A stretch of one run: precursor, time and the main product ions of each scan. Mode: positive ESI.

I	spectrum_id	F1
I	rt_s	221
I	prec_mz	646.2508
x=89.0601 | relInt=3; x=133.0862 | relInt=6; x=137.0598 | relInt=15
x=151.0753 | relInt=3; x=175.0742 | relInt=7; x=177.1118 | relInt=3
x=187.0757 | relInt=14; x=201.0910 | relInt=15; x=265.0862 | relInt=5
x=291.1003 | relInt=3; x=297.1121 | relInt=100; x=298.1159 | relInt=18
x=299.1248 | relInt=6; x=303.0996 | relInt=5; x=307.0966 | relInt=5
x=309.1140 | relInt=5; x=317.1180 | relInt=6; x=321.1125 | relInt=11
x=323.1277 | relInt=4; x=333.1118 | relInt=11; x=335.1275 | relInt=17
x=336.1302 | relInt=3; x=347.1290 | relInt=8; x=349.1443 | relInt=3
x=443.1455 | relInt=3; x=457.1659 | relInt=3; x=507.1850 | relInt=3
x=521.1975 | relInt=6
$$$$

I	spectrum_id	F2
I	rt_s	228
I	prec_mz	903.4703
x=89.0596 | relInt=3; x=102.0680 | relInt=3; x=121.0281 | relInt=3
x=133.0856 | relInt=3; x=144.0757 | relInt=4; x=151.0391 | relInt=6
x=177.1153 | relInt=2; x=204.0912 | relInt=3; x=309.1058 | relInt=2
x=463.1357 | relInt=3; x=569.1907 | relInt=3; x=799.1361 | relInt=2
x=809.1984 | relInt=3; x=903.4729 | relInt=100
$$$$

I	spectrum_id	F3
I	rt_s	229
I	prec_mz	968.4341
x=133.0867 | relInt=2; x=138.0562 | relInt=5; x=147.0443 | relInt=3
x=151.0397 | relInt=3; x=274.0940 | relInt=3; x=396.1804 | relInt=14
x=397.1826 | relInt=5; x=410.1956 | relInt=4; x=465.2394 | relInt=6
x=467.2443 | relInt=2; x=613.2900 | relInt=5; x=670.3569 | relInt=2
x=816.3789 | relInt=4; x=817.3893 | relInt=3; x=820.3880 | relInt=10
x=821.3860 | relInt=5; x=822.3179 | relInt=2; x=822.3955 | relInt=100
x=823.3980 | relInt=52; x=824.3983 | relInt=10; x=966.4117 | relInt=2
x=966.4526 | relInt=2; x=968.4263 | relInt=16
$$$$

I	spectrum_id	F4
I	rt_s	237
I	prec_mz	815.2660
x=133.0805 | relInt=7; x=137.0581 | relInt=6; x=151.0396 | relInt=100
x=153.0539 | relInt=64; x=154.0558 | relInt=10; x=259.0984 | relInt=13
x=299.0899 | relInt=5; x=301.1065 | relInt=8; x=311.0901 | relInt=30
x=312.0919 | relInt=6; x=325.1089 | relInt=5; x=327.0860 | relInt=50
x=328.0897 | relInt=10; x=339.1255 | relInt=8; x=351.1172 | relInt=7
x=362.1120 | relInt=5; x=445.1250 | relInt=5; x=497.1590 | relInt=21
x=498.1638 | relInt=6; x=499.1729 | relInt=20; x=500.1809 | relInt=6
x=510.1639 | relInt=5; x=539.1733 | relInt=6; x=661.1982 | relInt=5
x=662.2134 | relInt=10; x=663.2175 | relInt=7; x=664.2252 | relInt=9
x=665.2380 | relInt=14
$$$$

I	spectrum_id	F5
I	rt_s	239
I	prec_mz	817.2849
x=133.0854 | relInt=7; x=137.0563 | relInt=4; x=151.0388 | relInt=100
x=152.0447 | relInt=9; x=153.0544 | relInt=60; x=154.0583 | relInt=6
x=166.0891 | relInt=6; x=177.1110 | relInt=13; x=188.1003 | relInt=6
x=259.0978 | relInt=11; x=297.1146 | relInt=5; x=301.1071 | relInt=9
x=311.0905 | relInt=9; x=325.1132 | relInt=5; x=339.1249 | relInt=9
x=340.1315 | relInt=5; x=375.1153 | relInt=6; x=497.1633 | relInt=37
x=498.1652 | relInt=13; x=499.1692 | relInt=13; x=510.1689 | relInt=10
x=511.1752 | relInt=5; x=539.1648 | relInt=11; x=662.2161 | relInt=17
x=663.2175 | relInt=28; x=664.2242 | relInt=8; x=665.2446 | relInt=8
x=814.2612 | relInt=5
$$$$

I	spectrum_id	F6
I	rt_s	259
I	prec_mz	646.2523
x=89.0608 | relInt=10; x=137.0595 | relInt=42; x=175.0751 | relInt=18
x=177.1107 | relInt=9; x=187.0747 | relInt=47; x=188.0791 | relInt=11
x=201.0911 | relInt=42; x=277.0879 | relInt=6; x=297.1126 | relInt=100
x=298.1153 | relInt=17; x=299.1262 | relInt=15; x=303.1030 | relInt=6
x=307.0977 | relInt=14; x=309.1148 | relInt=7; x=317.1189 | relInt=8
x=321.1108 | relInt=12; x=323.1245 | relInt=9; x=333.1122 | relInt=29
x=334.1177 | relInt=10; x=335.1265 | relInt=20; x=345.1101 | relInt=8
x=347.1291 | relInt=19; x=469.1626 | relInt=6; x=489.1711 | relInt=11
x=495.1775 | relInt=7; x=521.1940 | relInt=14; x=522.1993 | relInt=6
x=644.0167 | relInt=13
$$$$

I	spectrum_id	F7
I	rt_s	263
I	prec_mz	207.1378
x=105.0680 | relInt=4; x=107.0485 | relInt=3; x=119.0513 | relInt=3
x=119.0891 | relInt=3; x=121.0647 | relInt=3; x=122.0354 | relInt=12
x=123.0441 | relInt=82; x=124.0469 | relInt=9; x=133.0654 | relInt=4
x=137.0598 | relInt=100; x=138.0633 | relInt=15; x=142.0756 | relInt=3
x=145.0659 | relInt=6; x=147.9855 | relInt=7; x=160.9915 | relInt=99
x=161.9952 | relInt=14; x=163.0101 | relInt=3; x=165.9927 | relInt=5
x=175.0034 | relInt=3; x=179.0018 | relInt=59; x=180.0047 | relInt=10
x=181.0150 | relInt=3; x=183.0077 | relInt=2; x=197.0118 | relInt=32
x=198.0173 | relInt=6
$$$$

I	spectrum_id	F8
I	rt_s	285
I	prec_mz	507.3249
x=153.0542 | relInt=3; x=159.0796 | relInt=2; x=163.0740 | relInt=3
x=203.1034 | relInt=2; x=328.1924 | relInt=2; x=382.2455 | relInt=2
x=383.2466 | relInt=100; x=384.2518 | relInt=35; x=385.2567 | relInt=6
x=507.3185 | relInt=17
$$$$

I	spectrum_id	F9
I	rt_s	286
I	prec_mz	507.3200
x=137.0585 | relInt=12; x=151.0349 | relInt=7; x=153.0559 | relInt=6
x=159.0843 | relInt=8; x=163.0751 | relInt=11; x=171.0812 | relInt=5
x=175.0741 | relInt=7; x=203.1078 | relInt=9; x=293.1750 | relInt=9
x=327.1837 | relInt=5; x=382.2313 | relInt=11; x=383.2459 | relInt=100
x=384.2506 | relInt=57; x=385.2541 | relInt=10; x=505.3780 | relInt=6
x=507.3276 | relInt=18
$$$$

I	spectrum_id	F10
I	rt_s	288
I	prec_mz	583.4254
x=89.0585 | relInt=10; x=174.0713 | relInt=5; x=177.1113 | relInt=6
x=188.1031 | relInt=5; x=233.0604 | relInt=5; x=293.1808 | relInt=34
x=294.1831 | relInt=8; x=311.1886 | relInt=100; x=312.1947 | relInt=21
x=329.2002 | relInt=95; x=330.2052 | relInt=19; x=347.2112 | relInt=45
x=393.9747 | relInt=5; x=558.0184 | relInt=23; x=559.0239 | relInt=6
x=583.4297 | relInt=15
$$$$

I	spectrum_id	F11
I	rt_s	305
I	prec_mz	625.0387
x=393.9715 | relInt=2; x=475.9932 | relInt=3; x=477.9888 | relInt=5
x=540.0056 | relInt=11; x=558.0163 | relInt=3; x=622.0287 | relInt=100
x=623.0312 | relInt=18
$$$$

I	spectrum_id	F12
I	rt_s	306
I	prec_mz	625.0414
x=393.9714 | relInt=2; x=475.9947 | relInt=2; x=477.9897 | relInt=4
x=540.0066 | relInt=11; x=558.0161 | relInt=4; x=622.0290 | relInt=100
x=623.0317 | relInt=17
$$$$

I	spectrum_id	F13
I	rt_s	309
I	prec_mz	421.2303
x=146.9812 | relInt=41; x=203.0437 | relInt=11; x=221.0546 | relInt=33
x=225.0630 | relInt=3; x=243.0854 | relInt=3; x=285.1051 | relInt=3
x=319.1906 | relInt=10; x=321.1420 | relInt=84; x=322.1494 | relInt=10
x=333.1713 | relInt=3; x=337.2037 | relInt=21; x=338.2133 | relInt=4
x=355.2147 | relInt=13; x=419.1837 | relInt=33; x=421.2307 | relInt=100
$$$$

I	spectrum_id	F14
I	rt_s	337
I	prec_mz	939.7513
x=339.2205 | relInt=20; x=340.2247 | relInt=5; x=345.2384 | relInt=13
x=357.2308 | relInt=33; x=358.2358 | relInt=7; x=375.2417 | relInt=12
x=376.2431 | relInt=2; x=639.4857 | relInt=100; x=640.4886 | relInt=36
x=641.4929 | relInt=9
$$$$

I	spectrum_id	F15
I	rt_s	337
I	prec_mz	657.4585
x=133.0861 | relInt=7; x=170.9937 | relInt=8; x=185.0099 | relInt=13
x=189.0054 | relInt=11; x=199.0263 | relInt=7; x=203.0224 | relInt=7
x=215.0569 | relInt=9; x=271.0844 | relInt=24; x=273.0801 | relInt=6
x=281.2474 | relInt=11; x=289.0931 | relInt=6; x=299.1150 | relInt=29
x=301.1093 | relInt=7; x=335.1611 | relInt=10; x=336.1806 | relInt=10
x=337.1812 | relInt=99; x=338.1842 | relInt=17; x=339.1812 | relInt=36
x=340.1852 | relInt=9; x=341.1783 | relInt=13; x=354.1941 | relInt=7
x=355.1919 | relInt=100; x=356.1954 | relInt=20; x=357.1942 | relInt=17
x=359.1875 | relInt=6; x=373.1894 | relInt=7; x=655.4541 | relInt=10
x=657.4563 | relInt=8
$$$$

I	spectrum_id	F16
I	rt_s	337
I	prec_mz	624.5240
x=393.9698 | relInt=3; x=455.9867 | relInt=2; x=475.9925 | relInt=3
x=477.9882 | relInt=5; x=540.0045 | relInt=12; x=558.0150 | relInt=4
x=622.0269 | relInt=100
$$$$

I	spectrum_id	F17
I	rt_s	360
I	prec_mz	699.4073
x=89.0587 | relInt=37; x=124.0785 | relInt=10; x=133.0852 | relInt=46
x=144.0756 | relInt=32; x=146.0923 | relInt=12; x=166.0889 | relInt=27
x=177.1109 | relInt=36; x=188.1006 | relInt=20; x=199.0925 | relInt=8
x=210.1138 | relInt=16; x=221.1371 | relInt=11; x=232.1260 | relInt=16
x=283.2601 | relInt=92; x=284.2635 | relInt=19; x=309.2767 | relInt=100
x=310.2786 | relInt=22; x=349.1784 | relInt=9; x=361.2682 | relInt=14
x=437.2307 | relInt=9; x=686.3865 | relInt=14; x=686.5588 | relInt=30
x=686.7244 | relInt=32; x=686.8923 | relInt=25; x=687.0615 | relInt=22
x=699.4044 | relInt=69
$$$$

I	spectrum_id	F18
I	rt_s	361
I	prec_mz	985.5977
x=73.0302 | relInt=3; x=87.0429 | relInt=6; x=89.0588 | relInt=16
x=102.0670 | relInt=8; x=124.0796 | relInt=14; x=133.0849 | relInt=35
x=139.0300 | relInt=3; x=144.0768 | relInt=8; x=146.0934 | relInt=9
x=166.0890 | relInt=6; x=175.0939 | relInt=4; x=177.1105 | relInt=15
x=182.0598 | relInt=4; x=199.0896 | relInt=3; x=254.1395 | relInt=4
x=265.1606 | relInt=4; x=283.2500 | relInt=3; x=309.2766 | relInt=100
x=310.2802 | relInt=19; x=311.2849 | relInt=3; x=331.1694 | relInt=3
x=775.6613 | relInt=3; x=793.6590 | relInt=3; x=835.9879 | relInt=3
x=836.8751 | relInt=3; x=841.7435 | relInt=3; x=950.1807 | relInt=3
$$$$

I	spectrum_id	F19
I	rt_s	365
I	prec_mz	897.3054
x=73.0284 | relInt=3; x=80.0543 | relInt=2; x=87.0448 | relInt=4
x=89.0596 | relInt=16; x=102.0675 | relInt=6; x=113.0604 | relInt=4
x=117.0901 | relInt=6; x=124.0805 | relInt=12; x=131.0694 | relInt=5
x=133.0856 | relInt=37; x=134.0879 | relInt=3; x=144.0760 | relInt=6
x=146.0929 | relInt=5; x=155.0983 | relInt=3; x=159.1005 | relInt=3
x=166.0905 | relInt=8; x=175.0937 | relInt=4; x=177.1116 | relInt=17
x=188.1056 | relInt=3; x=221.1390 | relInt=4; x=232.1268 | relInt=2
x=265.1608 | relInt=2; x=309.2785 | relInt=100; x=310.2822 | relInt=22
x=311.2851 | relInt=2; x=353.3011 | relInt=3; x=393.2071 | relInt=2
x=731.4208 | relInt=3
$$$$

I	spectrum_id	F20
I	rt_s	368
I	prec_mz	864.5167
x=87.0450 | relInt=7; x=89.0591 | relInt=33; x=102.0674 | relInt=13
x=124.0793 | relInt=16; x=133.0853 | relInt=40; x=166.0878 | relInt=7
x=177.1124 | relInt=12; x=210.1199 | relInt=9; x=283.1745 | relInt=7
x=309.2777 | relInt=100; x=310.2830 | relInt=29; x=660.9865 | relInt=8
x=669.6124 | relInt=7; x=678.4028 | relInt=14; x=678.6003 | relInt=9
x=687.4113 | relInt=10; x=819.9843 | relInt=15; x=820.2370 | relInt=30
x=820.4919 | relInt=10; x=820.7354 | relInt=12; x=830.9898 | relInt=17
x=831.2418 | relInt=21; x=831.4990 | relInt=22; x=831.7499 | relInt=9
x=841.9987 | relInt=10; x=853.0113 | relInt=15; x=853.5061 | relInt=8
x=864.5099 | relInt=97
$$$$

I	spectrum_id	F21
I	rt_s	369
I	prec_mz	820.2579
x=80.0530 | relInt=2; x=87.0444 | relInt=5; x=89.0597 | relInt=13
x=102.0675 | relInt=8; x=115.0779 | relInt=3; x=121.1002 | relInt=3
x=124.0800 | relInt=7; x=133.0856 | relInt=31; x=144.0777 | relInt=7
x=146.0929 | relInt=6; x=155.0991 | relInt=2; x=166.0886 | relInt=11
x=177.1114 | relInt=13; x=188.1045 | relInt=7; x=221.1387 | relInt=5
x=309.2786 | relInt=100; x=310.2820 | relInt=23; x=311.2889 | relInt=3
x=349.1832 | relInt=2; x=353.3018 | relInt=2; x=393.2073 | relInt=4
x=437.2356 | relInt=3
$$$$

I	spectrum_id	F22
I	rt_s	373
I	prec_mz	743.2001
x=87.0458 | relInt=3; x=89.0601 | relInt=11; x=124.0805 | relInt=3
x=131.0721 | relInt=2; x=133.0857 | relInt=11; x=135.1174 | relInt=2
x=144.0759 | relInt=6; x=146.0938 | relInt=4; x=159.1002 | relInt=2
x=166.0907 | relInt=4; x=177.1129 | relInt=11; x=188.1010 | relInt=3
x=210.1195 | relInt=3; x=221.1308 | relInt=3; x=309.2786 | relInt=48
x=310.2823 | relInt=11; x=349.1845 | relInt=3; x=437.2310 | relInt=2
x=714.0108 | relInt=2; x=731.9310 | relInt=2; x=732.1873 | relInt=2
x=732.4376 | relInt=2; x=739.8356 | relInt=3; x=740.0340 | relInt=5
x=740.2290 | relInt=5; x=740.4233 | relInt=4; x=741.4379 | relInt=4
x=743.1901 | relInt=100
$$$$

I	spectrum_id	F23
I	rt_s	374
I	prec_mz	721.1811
x=87.0437 | relInt=3; x=89.0623 | relInt=4; x=124.0799 | relInt=3
x=133.0850 | relInt=13; x=144.0775 | relInt=4; x=155.0998 | relInt=2
x=166.0891 | relInt=6; x=177.1112 | relInt=6; x=207.0112 | relInt=2
x=221.1404 | relInt=4; x=232.1286 | relInt=2; x=254.1426 | relInt=2
x=265.2543 | relInt=5; x=309.2790 | relInt=39; x=310.2826 | relInt=6
x=353.3113 | relInt=2; x=569.3170 | relInt=2; x=705.0097 | relInt=2
x=709.9222 | relInt=3; x=719.2168 | relInt=2; x=719.6707 | relInt=3
x=721.1765 | relInt=100
$$$$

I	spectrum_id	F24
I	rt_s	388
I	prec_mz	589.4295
x=353.2618 | relInt=7; x=475.9942 | relInt=5; x=558.0146 | relInt=20
x=586.0593 | relInt=7; x=589.4261 | relInt=100
$$$$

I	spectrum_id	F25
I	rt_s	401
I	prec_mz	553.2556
x=115.9637 | relInt=2; x=142.9377 | relInt=3; x=419.1839 | relInt=5
x=550.6308 | relInt=11; x=551.6334 | relInt=6; x=553.2563 | relInt=100
$$$$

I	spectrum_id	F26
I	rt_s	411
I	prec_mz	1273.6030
x=525.1846 | relInt=6; x=581.2427 | relInt=46; x=582.2469 | relInt=14
x=583.2360 | relInt=3; x=637.3040 | relInt=100; x=638.3123 | relInt=32
x=639.3054 | relInt=8; x=659.2860 | relInt=10; x=660.2955 | relInt=3
$$$$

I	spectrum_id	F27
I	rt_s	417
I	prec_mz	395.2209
x=116.9741 | relInt=32; x=126.9674 | relInt=31; x=131.0005 | relInt=37
x=143.0000 | relInt=34; x=152.9965 | relInt=30; x=155.0363 | relInt=20
x=157.0143 | relInt=22; x=158.9747 | relInt=22; x=158.9953 | relInt=68
x=167.0093 | relInt=23; x=167.0363 | relInt=27; x=170.9944 | relInt=65
x=172.9916 | relInt=26; x=173.0110 | relInt=70; x=174.9905 | relInt=100
x=176.9853 | relInt=41; x=181.0502 | relInt=25; x=184.9857 | relInt=51
x=185.0117 | relInt=51; x=187.0059 | relInt=34; x=189.0055 | relInt=70
x=191.0007 | relInt=43; x=199.0014 | relInt=54; x=199.0258 | relInt=34
x=201.0207 | relInt=20; x=209.0841 | relInt=22; x=313.1685 | relInt=66
x=331.1770 | relInt=36
$$$$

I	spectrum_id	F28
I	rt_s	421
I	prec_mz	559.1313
x=184.8914 | relInt=4; x=223.0672 | relInt=2; x=357.0672 | relInt=3
x=559.1306 | relInt=100
$$$$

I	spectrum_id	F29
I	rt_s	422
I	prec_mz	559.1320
x=184.8887 | relInt=2; x=282.0454 | relInt=2; x=301.0598 | relInt=5
x=357.0681 | relInt=6; x=559.1293 | relInt=100
$$$$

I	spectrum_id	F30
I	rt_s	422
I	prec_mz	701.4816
x=162.9072 | relInt=2; x=184.0720 | relInt=3; x=184.8903 | relInt=4
x=644.0081 | relInt=2; x=659.2883 | relInt=9; x=701.4815 | relInt=100
$$$$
